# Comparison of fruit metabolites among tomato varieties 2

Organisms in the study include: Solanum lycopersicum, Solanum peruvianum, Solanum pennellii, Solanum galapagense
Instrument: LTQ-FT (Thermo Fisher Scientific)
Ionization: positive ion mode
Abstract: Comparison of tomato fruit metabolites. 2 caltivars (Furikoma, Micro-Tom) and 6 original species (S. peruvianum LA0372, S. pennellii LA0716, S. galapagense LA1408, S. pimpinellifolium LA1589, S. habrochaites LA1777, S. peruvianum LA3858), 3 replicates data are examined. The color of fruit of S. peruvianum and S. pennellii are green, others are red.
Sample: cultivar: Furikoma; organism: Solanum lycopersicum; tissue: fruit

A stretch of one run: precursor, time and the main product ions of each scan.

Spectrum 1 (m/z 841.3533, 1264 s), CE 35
Big peaks, 20-100%: m/z 626.182, 647.225, 652.190, 679.172, 684.131, 809.198
Mid-size peaks, 5-20%: m/z 464.317, 490.240, 522.175, 611.170, 629.215, 643.254, 670.081, 773.267, 791.297, 805.322, 823.147
Small peaks, 0-5%: m/z 603.170

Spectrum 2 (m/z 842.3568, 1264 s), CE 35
Big peaks, 20-100%: m/z 648.210, 653.254, 680.257, 685.267, 792.237, 810.238
Mid-size peaks, 5-20%: m/z 491.247, 523.331, 626.201, 627.270, 630.246, 647.264, 652.239, 679.246, 684.179, 774.070, 806.127, 824.155

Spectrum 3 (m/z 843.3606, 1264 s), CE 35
Big peaks, 20-100%: m/z 649.349, 654.199, 681.289, 686.194, 793.303, 811.166
Mid-size peaks, 5-20%: m/z 524.171, 627.310, 628.301, 631.131, 645.204, 647.642, 648.508, 653.162, 679.286, 680.208, 685.264, 825.147

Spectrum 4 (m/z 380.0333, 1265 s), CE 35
Big peaks, 20-100%: m/z 311.929

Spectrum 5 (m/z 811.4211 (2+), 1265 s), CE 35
Big peaks, 20-100%: m/z 680.260, 736.778, 737.449, 1165.537
Mid-size peaks, 5-20%: m/z 666.178, 680.985, 722.838, 723.459, 727.993, 788.352, 788.954, 793.268, 794.032, 802.233, 1066.450, 1164.665, 1222.572
Small peaks, 0-5%: m/z 1065.539

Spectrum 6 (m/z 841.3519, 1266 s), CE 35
Big peaks, 20-100%: m/z 626.191, 647.319, 652.253, 679.225, 684.257, 791.165, 809.217
Mid-size peaks, 5-20%: m/z 464.250, 490.204, 522.264, 603.245, 629.083, 643.157, 670.076, 773.218, 805.139, 823.184
Small peaks, 0-5%: m/z 611.136

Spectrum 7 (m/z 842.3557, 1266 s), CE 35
Big peaks, 20-100%: m/z 648.218, 653.285, 679.267, 680.115, 684.299, 685.251, 792.215, 810.200, 824.121
Mid-size peaks, 5-20%: m/z 523.168, 627.286, 630.275, 644.201, 647.239, 652.264, 774.160, 806.049, 809.386

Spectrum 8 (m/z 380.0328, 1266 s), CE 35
Big peaks, 20-100%: m/z 311.893

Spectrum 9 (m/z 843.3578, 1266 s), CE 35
Big peaks, 20-100%: m/z 649.195, 654.280, 681.169, 686.267, 793.174, 810.790, 811.400, 825.222
Mid-size peaks, 5-20%: m/z 523.145, 628.195, 647.187, 648.238, 653.370, 679.352, 680.196, 685.288, 775.129, 807.203

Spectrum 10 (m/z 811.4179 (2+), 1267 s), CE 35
Big peaks, 20-100%: m/z 680.226, 736.935
Mid-size peaks, 5-20%: m/z 666.229, 680.975, 722.801, 788.480, 793.197, 1066.448, 1164.486, 1165.471, 1166.507, 1222.607
Small peaks, 0-5%: m/z 723.421, 737.889, 793.830, 995.486, 1065.379, 1221.542

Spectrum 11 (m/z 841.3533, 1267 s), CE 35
Big peaks, 20-100%: m/z 647.226, 652.192, 679.258, 684.275, 773.254, 791.189, 809.243, 823.170
Mid-size peaks, 5-20%: m/z 464.159, 522.243, 608.311, 626.235, 629.321, 643.146, 666.167, 755.244, 787.268, 805.274

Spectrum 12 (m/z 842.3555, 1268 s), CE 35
Big peaks, 20-100%: m/z 648.243, 653.309, 680.151, 685.192, 774.106, 792.176, 806.145, 810.295, 824.178
Mid-size peaks, 5-20%: m/z 627.202, 647.253, 652.412, 667.288, 679.225, 684.293, 756.254, 788.252, 809.667

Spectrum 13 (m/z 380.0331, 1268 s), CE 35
Big peaks, 20-100%: m/z 311.977

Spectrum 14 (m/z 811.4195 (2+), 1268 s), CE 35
Big peaks, 20-100%: m/z 680.183, 736.752, 737.480, 788.587
Mid-size peaks, 5-20%: m/z 666.245, 667.043, 680.941, 722.757, 723.585, 728.093, 793.612, 1066.387, 1164.548, 1165.544, 1166.522, 1222.427
Small peaks, 0-5%: m/z 802.083, 994.564

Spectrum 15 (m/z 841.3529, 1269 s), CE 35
Big peaks, 20-100%: m/z 652.176, 684.184, 773.180, 791.222, 809.272, 823.144
Mid-size peaks, 5-20%: m/z 608.332, 626.247, 634.190, 647.198, 666.237, 679.126, 755.120, 787.221, 805.201
Small peaks, 0-5%: m/z 629.175, 747.141, 795.327

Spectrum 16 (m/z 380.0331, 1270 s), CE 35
Big peaks, 20-100%: m/z 311.943

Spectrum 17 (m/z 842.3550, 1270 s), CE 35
Big peaks, 20-100%: m/z 685.234, 756.233, 774.244, 792.235, 810.216, 824.242
Mid-size peaks, 5-20%: m/z 609.306, 635.368, 648.202, 652.217, 653.291, 667.249, 680.311, 684.405, 788.264, 806.157
Small peaks, 0-5%: m/z 627.235, 748.335

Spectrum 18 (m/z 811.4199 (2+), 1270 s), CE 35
Big peaks, 20-100%: m/z 680.284, 736.944
Mid-size peaks, 5-20%: m/z 666.540, 681.001, 722.971, 788.507, 793.704, 1066.481, 1164.481, 1165.518, 1222.502
Small peaks, 0-5%: m/z 665.839, 728.051, 737.960, 995.507, 1065.473, 1166.626, 1221.546

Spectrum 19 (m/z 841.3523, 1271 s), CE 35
Big peaks, 20-100%: m/z 684.199, 773.260, 791.185, 809.218, 823.185
Mid-size peaks, 5-20%: m/z 608.343, 634.228, 652.166, 666.170, 679.186, 755.164, 787.258, 805.161
Small peaks, 0-5%: m/z 626.212, 629.063, 647.248, 747.335, 765.330

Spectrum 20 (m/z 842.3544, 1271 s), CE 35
Big peaks, 20-100%: m/z 685.268, 774.338, 792.203, 810.233, 824.197
Mid-size peaks, 5-20%: m/z 609.344, 635.265, 648.335, 652.320, 653.300, 667.308, 684.278, 756.169, 773.713, 788.244, 791.576, 806.200, 809.587

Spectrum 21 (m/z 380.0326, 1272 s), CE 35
Big peaks, 20-100%: m/z 311.991

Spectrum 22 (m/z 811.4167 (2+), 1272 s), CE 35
Big peaks, 20-100%: m/z 680.558, 736.787, 737.462, 788.468, 1165.514
Mid-size peaks, 5-20%: m/z 666.574, 679.954, 722.741, 793.261, 794.011, 802.135, 1066.469, 1164.461, 1166.536, 1222.593
Small peaks, 0-5%: m/z 308.263, 723.522, 728.069

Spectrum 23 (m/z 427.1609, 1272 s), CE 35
Big peaks, 20-100%: m/z 265.250, 381.146, 382.225, 395.788, 409.333, 417.727
Mid-size peaks, 5-20%: m/z 245.211, 283.185, 306.940, 326.805, 350.796, 353.066, 367.139, 378.765, 383.128, 385.944, 404.322, 418.701

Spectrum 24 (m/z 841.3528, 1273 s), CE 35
Big peaks, 20-100%: m/z 652.204, 684.214, 755.130, 773.235, 791.153, 809.283, 823.170
Mid-size peaks, 5-20%: m/z 608.304, 629.259, 634.254, 647.176, 666.214, 787.241, 805.199
Small peaks, 0-5%: m/z 626.260, 679.139, 747.329, 763.189

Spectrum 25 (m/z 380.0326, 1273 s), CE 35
Big peaks, 20-100%: m/z 311.964

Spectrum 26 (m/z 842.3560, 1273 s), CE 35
Big peaks, 20-100%: m/z 653.228, 685.256, 756.230, 774.173, 792.202, 810.156, 824.322
Mid-size peaks, 5-20%: m/z 609.372, 635.238, 652.375, 667.175, 684.331, 788.282, 791.468, 806.241, 823.685
Small peaks, 0-5%: m/z 591.341, 680.251

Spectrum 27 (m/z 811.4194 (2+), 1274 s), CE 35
Big peaks, 20-100%: m/z 680.222, 736.745, 737.473, 788.550
Mid-size peaks, 5-20%: m/z 666.209, 667.012, 680.982, 722.789, 723.529, 793.692, 802.083, 1065.433, 1066.480, 1164.503, 1165.518, 1166.516, 1222.506
Small peaks, 0-5%: m/z 794.515

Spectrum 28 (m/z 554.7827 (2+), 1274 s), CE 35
Big peaks, 20-100%: m/z 426.422, 463.978, 469.278, 473.182, 491.472, 508.999, 511.201, 522.214, 528.219, 533.397, 536.288, 538.369, 539.348, 576.183, 622.624, 632.585, 690.835, 702.413

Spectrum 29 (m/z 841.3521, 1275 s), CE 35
Big peaks, 20-100%: m/z 652.123, 684.220, 755.240, 773.260, 791.244, 809.263, 823.228
Mid-size peaks, 5-20%: m/z 608.280, 626.219, 634.165, 647.261, 666.235, 679.201, 787.165, 805.202
Small peaks, 0-5%: m/z 629.279, 747.278, 765.150

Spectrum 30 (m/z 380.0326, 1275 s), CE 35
Big peaks, 20-100%: m/z 311.930

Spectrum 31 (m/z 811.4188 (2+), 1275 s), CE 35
Big peaks, 20-100%: m/z 680.213, 736.770, 737.474, 788.431
Mid-size peaks, 5-20%: m/z 666.279, 681.005, 722.945, 793.390, 794.162, 1065.815, 1164.535, 1165.464, 1222.568
Small peaks, 0-5%: m/z 672.148, 728.322, 802.136, 1066.616, 1166.489

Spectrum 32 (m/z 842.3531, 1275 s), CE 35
Big peaks, 20-100%: m/z 685.314, 774.320, 792.179, 810.252, 824.154
Mid-size peaks, 5-20%: m/z 609.361, 635.049, 648.223, 653.218, 667.134, 680.222, 684.619, 756.294, 788.271, 806.208
Small peaks, 0-5%: m/z 627.155, 652.121, 773.626

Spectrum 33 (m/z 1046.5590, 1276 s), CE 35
Big peaks, 20-100%: m/z 1028.461
Small peaks, 0-5%: m/z 410.324, 884.529, 914.413, 1029.458

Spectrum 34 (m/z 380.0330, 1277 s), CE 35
Big peaks, 20-100%: m/z 311.952

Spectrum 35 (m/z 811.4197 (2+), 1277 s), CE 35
Big peaks, 20-100%: m/z 680.230, 737.043
Mid-size peaks, 5-20%: m/z 666.266, 681.010, 722.779, 736.366, 788.461, 793.649, 1066.482, 1164.645, 1165.540, 1166.484, 1222.557
Small peaks, 0-5%: m/z 667.096, 723.440, 728.160, 802.072, 1065.387

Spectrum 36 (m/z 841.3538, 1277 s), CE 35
Big peaks, 20-100%: m/z 652.284, 684.175, 773.202, 791.227, 809.232, 823.140
Mid-size peaks, 5-20%: m/z 608.318, 626.257, 634.094, 647.252, 666.143, 679.316, 755.320, 787.271, 805.258
Small peaks, 0-5%: m/z 670.077, 729.189, 749.123

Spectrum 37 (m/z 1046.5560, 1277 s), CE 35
Big peaks, 20-100%: m/z 1028.516
Small peaks, 0-5%: m/z 410.443, 896.556, 914.404, 1029.495

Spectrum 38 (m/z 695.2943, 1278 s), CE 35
Big peaks, 20-100%: m/z 677.094
Mid-size peaks, 5-20%: m/z 641.161, 645.252
Small peaks, 0-5%: m/z 373.269, 385.380, 520.246, 526.297, 529.560, 530.360, 538.189, 561.990, 566.173, 597.413, 619.846, 629.602, 659.223, 663.158, 686.064

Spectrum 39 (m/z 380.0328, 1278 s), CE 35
Big peaks, 20-100%: m/z 311.961

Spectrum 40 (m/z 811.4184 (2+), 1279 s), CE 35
Big peaks, 20-100%: m/z 680.648, 736.443, 737.077, 788.443
Mid-size peaks, 5-20%: m/z 666.219, 679.992, 723.025, 728.145, 793.663, 1164.567, 1165.471, 1166.510, 1222.567
Small peaks, 0-5%: m/z 666.957, 995.465, 1065.478, 1066.480, 1221.544

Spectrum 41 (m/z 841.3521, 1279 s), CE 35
Big peaks, 20-100%: m/z 647.143, 652.195, 679.286, 684.167, 773.258, 791.210, 809.268, 823.219
Mid-size peaks, 5-20%: m/z 522.170, 634.107, 666.306, 755.199, 765.351, 787.072, 805.186
Small peaks, 0-5%: m/z 626.326, 749.322, 781.183

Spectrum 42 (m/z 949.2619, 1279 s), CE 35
Big peaks, 20-100%: m/z 303.238, 431.042, 449.192, 464.850, 484.755, 556.698, 573.215, 716.219, 803.116, 888.212, 917.483, 930.696
Mid-size peaks, 5-20%: m/z 664.983, 692.960, 701.177, 722.833, 781.467, 856.862

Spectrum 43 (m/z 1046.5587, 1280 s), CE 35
Big peaks, 20-100%: m/z 1028.514
Small peaks, 0-5%: m/z 410.482, 914.525, 1029.499

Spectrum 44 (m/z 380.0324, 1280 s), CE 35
Big peaks, 20-100%: m/z 311.970

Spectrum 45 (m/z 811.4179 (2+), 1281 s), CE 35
Big peaks, 20-100%: m/z 680.270, 736.502, 737.123
Mid-size peaks, 5-20%: m/z 666.657, 680.924, 723.097, 788.337, 788.958, 793.570, 1066.439, 1164.643, 1165.541, 1166.625, 1222.558
Small peaks, 0-5%: m/z 666.007, 794.335, 801.833, 995.408

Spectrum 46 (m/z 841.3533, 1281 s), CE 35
Big peaks, 20-100%: m/z 647.286, 652.189, 679.222, 684.147, 773.152, 791.149, 805.320, 809.299, 823.106
Mid-size peaks, 5-20%: m/z 522.212, 608.228, 629.189, 634.362, 643.228, 666.262, 755.218, 763.080, 787.226

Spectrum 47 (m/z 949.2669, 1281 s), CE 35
Big peaks, 20-100%: m/z 303.199, 339.094, 411.476, 485.174, 625.428, 651.712, 751.306, 755.591, 787.126, 802.845, 811.143, 874.692, 895.089, 919.414, 931.639
Mid-size peaks, 5-20%: m/z 621.171, 770.253, 772.376

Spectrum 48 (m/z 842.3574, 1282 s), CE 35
Big peaks, 20-100%: m/z 648.233, 680.214, 684.444, 685.332, 774.219, 792.237, 806.093, 810.220, 824.181
Mid-size peaks, 5-20%: m/z 647.190, 652.607, 666.838, 689.721, 738.392, 756.061, 768.803, 791.061, 822.269

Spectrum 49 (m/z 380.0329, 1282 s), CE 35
Big peaks, 20-100%: m/z 311.919

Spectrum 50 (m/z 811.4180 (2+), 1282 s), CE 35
Big peaks, 20-100%: m/z 680.224, 736.917
Mid-size peaks, 5-20%: m/z 666.223, 680.993, 722.784, 723.475, 788.347, 789.027, 793.725, 1066.458, 1164.467, 1165.455, 1166.495, 1222.538
Small peaks, 0-5%: m/z 666.925, 728.016, 802.136, 1065.412

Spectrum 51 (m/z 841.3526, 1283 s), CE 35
Big peaks, 20-100%: m/z 647.192, 652.316, 679.235, 684.194, 773.298, 791.235, 809.287, 823.200
Mid-size peaks, 5-20%: m/z 464.080, 522.334, 608.363, 626.242, 629.297, 643.266, 665.970, 755.105, 763.207, 805.228

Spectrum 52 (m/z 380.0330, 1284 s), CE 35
Big peaks, 20-100%: m/z 311.964

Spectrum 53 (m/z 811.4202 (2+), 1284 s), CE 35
Big peaks, 20-100%: m/z 680.226, 736.769, 737.561, 788.544
Mid-size peaks, 5-20%: m/z 666.452, 680.936, 722.982, 728.130, 793.679, 1065.461, 1066.431, 1164.532, 1165.498, 1166.577, 1222.512
Small peaks, 0-5%: m/z 665.717, 802.246, 1223.588

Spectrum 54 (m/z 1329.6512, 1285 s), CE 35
Big peaks, 20-100%: m/z 768.285, 1097.647

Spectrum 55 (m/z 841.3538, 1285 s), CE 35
Big peaks, 20-100%: m/z 643.061, 647.143, 652.244, 679.341, 684.229, 773.072, 791.218, 809.203, 823.211
Mid-size peaks, 5-20%: m/z 522.242, 603.291, 613.285, 626.269, 634.168, 661.166, 666.292, 678.640, 787.126

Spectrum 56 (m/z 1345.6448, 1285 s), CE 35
Big peaks, 20-100%: m/z 1044.583

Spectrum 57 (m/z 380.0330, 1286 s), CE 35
Big peaks, 20-100%: m/z 311.941

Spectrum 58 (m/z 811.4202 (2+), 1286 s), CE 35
Big peaks, 20-100%: m/z 680.350, 736.755, 737.484, 788.516, 1165.526
Mid-size peaks, 5-20%: m/z 666.303, 681.366, 722.804, 723.597, 728.446, 793.456, 1066.359, 1164.490, 1222.453
Small peaks, 0-5%: m/z 667.065, 727.772, 995.539, 1065.392

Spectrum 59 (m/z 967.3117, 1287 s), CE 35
Big peaks, 20-100%: m/z 303.218, 393.375, 639.323, 725.336, 729.607, 773.430, 802.990, 805.227, 821.224, 844.192, 891.215, 923.599, 935.282, 949.440
Mid-size peaks, 5-20%: m/z 490.950, 609.280, 659.285, 804.149

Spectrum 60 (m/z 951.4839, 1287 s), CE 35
Big peaks, 20-100%: m/z 561.598, 770.931, 775.353, 911.861, 915.471, 918.875, 933.307
Mid-size peaks, 5-20%: m/z 415.740, 555.445, 598.781, 637.237, 642.587, 770.297, 772.683, 789.404, 805.530, 881.526, 897.864

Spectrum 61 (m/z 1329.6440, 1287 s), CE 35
Big peaks, 20-100%: m/z 1118.946

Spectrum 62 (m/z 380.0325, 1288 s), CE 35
Big peaks, 20-100%: m/z 311.911

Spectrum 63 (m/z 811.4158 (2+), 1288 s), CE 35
Big peaks, 20-100%: m/z 680.457, 736.959
Mid-size peaks, 5-20%: m/z 666.297, 722.981, 728.141, 788.504, 793.772, 1066.486, 1164.631, 1165.593, 1222.553
Small peaks, 0-5%: m/z 737.893, 794.620, 801.930, 994.461, 995.472, 1065.472, 1166.422

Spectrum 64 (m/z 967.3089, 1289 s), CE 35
Big peaks, 20-100%: m/z 303.170, 345.154, 489.328, 620.473, 652.130, 659.076, 690.829, 786.950, 820.908, 863.459, 885.734, 917.217, 935.213, 948.144, 949.240
Mid-size peaks, 5-20%: m/z 773.335, 845.824, 945.013

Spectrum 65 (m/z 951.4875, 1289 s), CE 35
Big peaks, 20-100%: m/z 308.169, 558.255, 613.044, 642.234, 703.823, 771.173, 811.196, 819.903, 832.418, 876.089, 876.734, 883.214, 888.616, 915.229, 923.966, 933.390
Mid-size peaks, 5-20%: m/z 303.018, 419.129

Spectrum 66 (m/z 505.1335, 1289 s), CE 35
Big peaks, 20-100%: m/z 343.248, 447.300, 473.275, 474.874, 486.825, 489.305
Mid-size peaks, 5-20%: m/z 257.046, 301.145, 308.020, 325.242, 345.393, 370.377, 385.057, 398.825, 444.316, 445.328, 487.493, 488.558

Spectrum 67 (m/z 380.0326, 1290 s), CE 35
Big peaks, 20-100%: m/z 311.932

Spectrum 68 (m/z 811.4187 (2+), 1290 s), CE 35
Big peaks, 20-100%: m/z 680.348, 736.927, 788.468
Mid-size peaks, 5-20%: m/z 666.525, 722.928, 728.155, 793.675, 1066.406, 1164.481, 1165.499, 1166.514, 1222.546
Small peaks, 0-5%: m/z 665.806, 681.452, 737.848, 802.277, 995.391, 1065.492

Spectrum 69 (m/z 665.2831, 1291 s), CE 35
Big peaks, 20-100%: m/z 464.218, 621.116, 647.144
Mid-size peaks, 5-20%: m/z 315.114, 401.185, 490.279, 507.965, 585.304, 603.245, 629.202
Small peaks, 0-5%: m/z 299.168, 313.209, 419.097, 468.217, 482.244, 561.326, 587.157, 611.118

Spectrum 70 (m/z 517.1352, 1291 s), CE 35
Big peaks, 20-100%: m/z 499.090
Small peaks, 0-5%: m/z 163.130, 337.070

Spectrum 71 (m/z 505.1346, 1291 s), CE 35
Big peaks, 20-100%: m/z 279.106, 303.213, 343.126, 358.188, 395.024, 422.121, 423.496, 425.090, 440.864, 444.242, 461.204, 462.543, 469.096, 473.034, 480.415, 487.160, 488.319, 495.831

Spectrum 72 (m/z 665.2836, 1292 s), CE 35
Big peaks, 20-100%: m/z 464.200, 621.153, 647.174
Mid-size peaks, 5-20%: m/z 299.203, 315.121, 507.983, 585.207, 603.184, 629.161
Small peaks, 0-5%: m/z 313.284, 401.197, 419.109, 468.226, 482.271, 490.222, 561.209, 605.153, 611.223

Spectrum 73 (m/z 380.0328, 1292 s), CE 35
Big peaks, 20-100%: m/z 311.960

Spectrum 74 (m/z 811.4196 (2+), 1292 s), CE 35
Big peaks, 20-100%: m/z 680.595, 736.954
Mid-size peaks, 5-20%: m/z 666.284, 679.916, 722.974, 738.078, 788.303, 793.645, 802.204, 1066.533, 1164.460, 1165.532, 1166.632
Small peaks, 0-5%: m/z 666.888, 728.598, 788.910, 1065.468, 1222.488
